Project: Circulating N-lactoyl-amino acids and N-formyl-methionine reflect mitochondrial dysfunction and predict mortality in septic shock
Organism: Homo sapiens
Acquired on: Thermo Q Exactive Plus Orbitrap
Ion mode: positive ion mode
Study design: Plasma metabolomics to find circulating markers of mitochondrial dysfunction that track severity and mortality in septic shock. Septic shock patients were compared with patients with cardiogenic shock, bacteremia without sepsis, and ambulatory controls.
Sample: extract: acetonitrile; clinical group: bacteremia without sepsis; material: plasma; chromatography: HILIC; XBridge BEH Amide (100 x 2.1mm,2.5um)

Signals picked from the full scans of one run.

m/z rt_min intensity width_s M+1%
133.061 7.21 4.3e5 20 6
104.071 7.21 3.7e5 502 -
223.075 7.21 3.6e5 10 -
106.050 7.21 2.4e5 21 -
166.086 7.21 2.4e5 20 -
132.102 7.21 1.7e5 29 -
148.061 7.21 1.3e5 16 -
120.081 7.21 1.1e5 23 -
245.057 7.21 9.9e4 10 -
242.090 7.21 8.5e4 14 -
76.039 7.21 6.8e4 30 -
138.066 7.21 6.5e4 75 -
93.065 7.23 2.7e5 42 -
109.060 7.23 2.7e5 20 -
196.118 7.23 8.4e4 14 -
170.086 7.23 5.9e4 30 -
78.046 7.23 5.7e4 24 -
206.122 7.23 5.6e4 32 -
276.156 7.25 4.1e5 8 13
370.074 7.27 1.5e5 13 -
298.138 7.27 1.0e5 8 -
184.073 7.29 7.2e5 16 6
290.171 7.29 3.2e5 6 14
198.085 7.29 1.0e5 54 -
318.202 7.29 9.6e4 6 -
155.043 7.29 8.5e4 57 -
451.005 7.29 6.4e4 50 -
304.162 7.36 1.4e6 8 11
304.187 7.36 2.5e5 6 13
279.155 7.38 5.2e5 13 13
178.059 7.38 1.5e5 54 -
214.059 7.38 5.5e4 44 -
290.146 7.40 2.6e5 9 -
245.150 7.40 1.4e5 14 13
285.142 7.40 6.9e4 11 -
185.033 7.40 6.6e4 57 -
218.125 7.40 5.8e4 15 -
184.108 7.42 5.9e5 18 10
276.156 7.46 3.9e5 9 -
262.140 7.46 2.7e5 10 13
284.122 7.46 6.4e4 14 -
203.139 7.48 1.5e5 13 -
102.055 7.53 6.8e5 6 5
172.108 7.53 1.6e5 11 -
203.163 7.55 1.1e5 11 18
71.060 7.55 8.6e4 13 -
164.074 7.57 8.5e5 14 8
186.912 7.57 1.6e5 45 -
188.115 7.57 1.3e5 6 -
375.224 7.57 1.2e5 6 -
259.140 7.57 1.2e5 15 -
70.065 7.57 1.0e5 13 -
204.148 7.59 5.6e5 11 6
158.129 7.59 1.7e5 11 -
225.132 7.59 6.5e4 11 -
226.904 7.59 5.8e4 40 -
399.145 7.61 1.2e6 17 15
236.998 7.61 2.3e5 57 -
219.170 7.61 1.4e5 10 -
244.166 7.61 9.7e4 14 -
375.099 7.61 6.8e4 59 -
128.954 7.63 1.2e6 51 -
218.150 7.63 1.2e5 9 -
689.211 7.63 9.6e4 8 -
234.918 7.63 8.0e4 50 -
233.161 7.63 6.8e4 9 -
247.165 7.63 6.0e4 9 -
357.123 7.65 1.5e5 14 15
242.642 7.65 9.2e4 6 32
258.980 7.65 6.8e4 67 -
164.074 7.74 4.4e5 13 -
233.150 7.76 2.5e5 14 12
262.907 7.76 1.7e5 33 -
168.946 7.76 1.0e5 56 -
214.032 7.76 6.3e4 69 -
188.140 7.80 3.5e5 10 -
175.144 7.85 2.6e5 10 10
279.686 7.85 8.8e4 19 -
239.001 7.85 7.4e4 53 -
122.081 7.87 1.4e6 70 4
142.948 7.87 9.7e5 40 -
88.076 7.87 8.2e5 46 -
164.930 7.87 5.7e5 43 -
144.928 7.87 3.4e5 48 -
180.904 7.87 1.7e5 39 -
158.922 7.87 1.0e5 36 -
389.973 7.87 9.1e4 57 -
228.146 7.87 9.1e4 13 -
242.907 7.87 7.1e4 32 -
284.889 7.87 6.4e4 40 -
300.892 7.87 5.9e4 24 -
221.150 7.89 1.1e6 8 9
289.151 7.89 5.2e5 10 11
130.086 7.89 2.3e5 19 -
220.926 7.89 2.0e5 32 -
293.171 7.91 1.4e5 8 -
204.134 7.93 1.4e5 9 -
118.123 7.95 5.4e5 43 -
144.113 7.95 1.5e5 12 -
190.132 7.95 1.3e5 10 -
70.065 7.97 5.8e5 5 10
158.093 7.97 4.2e5 4 -
224.139 7.97 2.4e5 20 -
260.172 7.97 1.8e5 7 -
174.124 7.97 1.3e5 20 -
211.117 7.97 5.7e4 6 -
117.074 7.99 5.4e5 6 -
339.039 7.99 1.3e5 38 -
275.038 7.99 1.1e5 13 -
74.097 8.01 3.8e5 67 -
317.056 8.01 3.0e5 109 -
144.982 8.01 1.9e5 296 -
217.053 8.01 1.1e5 7 -
175.151 8.01 1.0e5 7 -
520.121 8.01 8.8e4 7 -
241.065 8.01 8.3e4 6 -
253.096 8.01 7.5e4 17 -
297.020 8.01 7.3e4 9 -
542.103 8.01 6.5e4 6 -
471.131 8.01 5.8e4 8 -
219.083 8.03 8.0e5 8 -
175.109 8.03 5.9e5 13 -
112.087 8.03 5.3e5 11 -
295.078 8.03 2.7e5 13 -
393.194 8.03 2.6e5 7 -
85.076 8.03 2.4e5 25 -
129.113 8.03 2.1e5 6 -
148.108 8.03 1.9e5 5 -
351.173 8.03 1.6e5 7 -
491.171 8.03 1.2e5 10 -
173.103 8.03 1.1e5 20 -
513.151 8.03 8.7e4 6 -
373.155 8.03 8.7e4 6 -
99.067 8.03 8.1e4 337 -
131.094 8.03 7.1e4 6 -
193.035 8.03 6.7e4 8 -
125.082 8.03 5.7e4 6 -
331.133 8.03 5.6e4 5 -
371.212 8.05 1.0e6 10 11
145.108 8.05 5.3e5 7 -
213.075 8.05 5.1e5 14 -
177.061 8.05 4.2e5 12 -
114.066 8.05 3.5e5 10 -
175.134 8.05 2.8e5 7 -
175.199 8.05 2.3e5 6 -
235.057 8.05 2.2e5 12 -
179.090 8.05 1.7e5 12 -
146.093 8.05 1.5e5 7 -
73.063 8.05 1.2e5 11 -
523.343 8.05 1.0e5 8 -
174.088 8.05 9.8e4 12 -
389.128 8.05 9.4e4 7 -
469.190 8.05 9.1e4 7 -
210.123 8.05 9.0e4 6 -
545.324 8.05 8.9e4 7 -
98.071 8.05 8.7e4 300 -
138.053 8.05 8.1e4 16 -
415.176 8.05 7.4e4 5 -
333.034 8.05 7.1e4 13 -
409.169 8.05 7.0e4 5 -
180.074 8.05 6.4e4 6 -
567.306 8.05 6.1e4 6 -
175.129 8.07 5.7e5 19 -
102.091 8.07 3.8e5 110 -
175.106 8.07 3.5e5 13 -
116.073 8.07 2.2e5 8 -
133.100 8.07 1.4e5 7 -
114.103 8.07 1.3e5 20 -
387.187 8.07 8.1e4 8 -
70.065 8.09 1.0e6 20 -
175.136 8.09 1.3e5 18 -
158.093 8.11 1.4e6 10 7
75.055 8.11 5.5e5 10 -
98.096 8.11 5.4e5 4 13
155.079 8.11 4.8e5 11 -
157.108 8.11 2.6e5 18 -
133.102 8.11 1.4e5 29 -
98.060 8.11 1.2e5 42 -
489.192 8.11 1.2e5 11 -
123.594 8.11 8.7e4 10 -
119.086 8.11 7.4e4 79 -
485.145 8.11 6.1e4 22 -
387.170 8.11 5.7e4 12 -
134.101 8.13 9.8e5 33 4
252.134 8.13 6.3e5 7 13
159.611 8.13 2.3e5 7 -
365.188 8.13 2.1e5 11 -
97.076 8.13 1.9e5 33 -
373.171 8.13 1.6e5 8 -
134.094 8.13 1.3e5 29 -
218.150 8.13 1.0e5 22 -
131.129 8.13 9.5e4 13 -
343.206 8.13 7.2e4 8 -
128.082 8.13 6.5e4 19 -
290.269 8.13 6.2e4 23 -
379.204 8.13 6.0e4 6 -
217.155 8.13 5.8e4 8 -
173.863 8.13 5.7e4 10 -
335.240 8.13 5.7e4 7 -
724.722 8.15 1.0e5 7 77
321.224 8.15 8.5e4 10 -
357.222 8.15 8.4e4 7 -
323.166 8.15 8.2e4 12 -
82.065 8.15 7.3e4 11 -
321.250 8.15 6.4e4 7 -
533.276 8.15 6.4e4 7 -
98.096 8.17 1.1e6 5 7
183.110 8.17 8.6e5 11 -
144.102 8.17 6.8e5 19 -
162.126 8.17 5.7e5 10 -
175.196 8.17 3.5e5 11 -
143.118 8.17 1.7e5 21 -
303.069 8.17 1.7e5 11 -
351.198 8.17 1.4e5 11 -
337.182 8.17 1.4e5 12 -
142.086 8.17 1.3e5 14 -
72.081 8.17 1.2e5 37 -
281.087 8.17 1.1e5 12 -
375.138 8.17 1.0e5 11 -
73.063 8.17 8.2e4 10 -
117.068 8.17 7.7e4 30 -
131.083 8.17 6.9e4 10 -
239.106 8.17 6.6e4 22 -
125.107 8.17 6.4e4 6 -
129.102 8.19 8.2e5 8 8
116.107 8.19 4.7e5 11 -
205.092 8.19 2.3e5 11 -
207.051 8.19 2.3e5 17 -
293.218 8.19 2.1e5 13 -
74.024 8.19 2.0e5 18 -
175.095 8.19 1.9e5 16 -
170.098 8.19 1.7e5 18 -
112.076 8.19 1.5e5 13 -
101.107 8.19 1.3e5 16 -
146.081 8.19 1.1e5 112 -
175.140 8.19 1.1e5 17 -
199.084 8.19 9.5e4 11 -
638.220 8.19 9.4e4 11 -
527.251 8.19 7.9e4 12 -
307.234 8.19 7.3e4 6 -
152.071 8.19 6.4e4 93 -
471.157 8.19 5.8e4 7 -
221.066 8.19 5.5e4 11 -
102.091 8.21 1.5e6 12 7
99.092 8.21 9.0e5 13 5
128.071 8.21 7.6e5 13 6
113.107 8.21 4.9e5 10 -
100.076 8.21 3.7e5 19 -
359.164 8.21 3.1e5 13 15
190.157 8.21 2.7e5 8 -
116.090 8.21 2.5e5 32 -
147.107 8.21 2.3e5 13 -
85.065 8.21 1.6e5 13 -
279.203 8.21 1.5e5 19 -
117.102 8.21 1.5e5 14 -
130.081 8.21 1.5e5 12 -
144.138 8.21 9.8e4 8 -
161.140 8.21 8.9e4 7 -
479.123 8.21 8.6e4 11 -
315.200 8.21 8.2e4 12 -
457.141 8.21 6.8e4 12 -
361.122 8.21 5.6e4 21 -
185.069 8.23 2.3e5 16 -
175.044 8.23 2.0e5 11 -
133.092 8.23 1.1e5 15 -
130.082 8.23 8.5e4 15 -
175.147 8.23 7.1e4 6 -
184.114 8.23 7.0e4 11 -
161.061 8.23 7.0e4 10 -
191.077 8.25 1.5e6 21 8
260.197 8.25 6.3e5 8 14
75.055 8.25 5.2e5 11 -
357.250 8.25 3.8e5 10 19
114.066 8.25 3.2e5 10 -
345.149 8.25 1.6e5 17 -
231.069 8.25 7.5e4 27 -
88.076 8.27 9.1e5 388 -
117.074 8.27 9.0e5 33 9
255.145 8.27 8.2e5 7 13
179.128 8.27 4.9e5 10 22
289.053 8.27 2.5e5 22 -
311.035 8.27 1.7e5 23 -
327.009 8.27 1.1e5 27 -
116.067 8.27 9.9e4 13 -
536.079 8.27 7.0e4 29 -
387.030 8.27 6.5e4 13 -
174.088 8.27 6.4e4 30 -
439.203 8.27 6.2e4 14 -
154.061 8.27 5.9e4 196 -
87.092 8.27 5.5e4 29 -
209.129 8.29 9.1e4 10 -
514.097 8.31 1.2e5 31 -
171.053 8.31 1.1e5 20 -
131.090 8.35 5.8e5 10 -
118.123 8.35 5.7e5 272 -
127.098 8.38 5.0e5 9 -
155.079 8.38 4.8e5 31 9
126.091 8.38 1.5e5 11 -
492.115 8.38 1.3e5 34 -
319.161 8.38 7.1e4 21 -
133.093 8.40 1.1e5 25 -
185.128 8.40 9.4e4 11 -
102.091 8.42 4.5e5 30 -
273.080 8.42 6.1e4 32 -
114.066 8.44 3.1e5 173 -
163.108 8.44 7.9e4 24 -
309.166 8.44 6.8e4 59 27
110.071 8.46 3.6e5 9 -
116.067 8.46 9.9e4 13 -
147.108 8.46 9.3e4 8 -
116.075 8.46 9.0e4 19 -
170.098 8.48 6.2e4 6 -
478.099 8.48 5.6e4 51 -
176.142 8.56 4.3e5 11 7
130.123 8.56 3.8e5 11 8
197.126 8.56 2.9e5 10 10
129.139 8.56 1.3e5 11 -
158.118 8.56 1.2e5 11 -
219.108 8.56 8.3e4 10 -
169.061 8.60 1.1e5 16 -
128.954 8.79 5.4e5 43 -
298.187 8.79 5.4e5 13 13
110.071 8.83 4.0e5 126 -
169.061 8.85 9.9e4 69 -
161.129 8.94 1.4e6 30 -
367.991 8.96 8.8e5 71 -
159.149 8.96 3.0e5 28 9
365.996 8.96 6.3e4 67 -
176.103 8.98 1.4e5 87 -
509.933 8.98 7.4e4 76 -
302.020 9.00 1.4e5 61 12
405.947 9.00 9.2e4 72 -
363.036 9.02 8.4e4 65 -
443.986 9.04 1.9e5 66 -
348.014 9.04 6.1e4 57 -
347.013 9.13 3.6e5 63 -
344.014 9.13 2.2e5 63 -
160.061 9.13 5.8e4 191 -
368.994 9.15 9.7e4 63 -
712.993 9.17 7.5e4 49 37
383.965 9.21 1.2e5 70 -
189.087 9.21 1.1e5 85 -
734.975 9.21 6.1e4 49 -
235.093 9.23 5.5e5 76 9
389.973 9.32 3.8e5 80 13
177.087 9.32 3.6e5 318 -
331.054 9.32 2.6e5 70 -
487.950 9.32 1.5e5 79 -
194.102 9.32 5.5e4 208 -
465.968 9.34 2.4e5 76 -
324.002 9.34 7.4e4 74 -
128.954 9.55 5.6e5 22 -
128.954 9.66 5.4e5 5 -
103.123 9.66 5.5e4 54 -
128.954 9.83 5.7e5 12 -
142.948 9.98 7.8e5 112 -
128.954 9.98 6.4e5 10 -
169.061 9.98 6.2e4 79 -
147.113 10.28 1.1e6 57 -
186.912 10.28 6.3e4 193 -
339.038 10.63 7.8e4 180 -
118.086 10.65 1.4e6 60 -
142.948 10.65 8.0e5 60 -
128.954 10.65 7.0e5 128 -
164.930 10.65 3.6e5 241 -
144.928 10.65 2.0e5 216 -
114.092 10.91 4.2e5 27 -
104.992 10.91 1.1e5 246 -
242.907 10.91 8.1e4 174 -
180.904 11.06 9.7e4 233 -
340.884 11.06 6.6e4 195 -
236.899 11.09 6.1e4 196 -
220.925 11.28 3.3e5 241 -
118.086 11.30 1.4e6 49 -
116.071 11.30 1.1e6 49 -
142.948 11.30 8.0e5 49 -
147.113 11.30 5.9e5 120 -
114.066 11.30 2.1e5 22 -
300.892 11.50 1.1e5 188 -
113.107 11.50 7.2e4 34 -
262.907 11.56 1.6e5 205 -
114.092 11.65 4.2e5 35 -
89.035 11.65 1.5e5 413 -
114.066 11.71 2.1e5 18 -
298.903 11.93 5.9e4 282 -
114.066 11.95 2.1e5 9 -
116.071 12.06 7.6e5 25 -
114.066 12.08 1.9e5 7 -
114.066 12.24 2.2e5 16 -
118.086 12.32 1.3e6 25 -
188.176 12.32 9.9e4 55 -
118.086 12.48 1.2e6 10 -
116.071 12.48 7.0e5 106 -
142.948 12.48 5.7e5 10 -
133.097 12.48 5.1e5 95 -
114.066 12.48 2.0e5 20 -
214.032 12.63 1.5e5 149 -
142.948 12.67 5.3e5 60 -
118.086 12.78 1.2e6 21 -
346.020 12.78 6.8e4 111 -
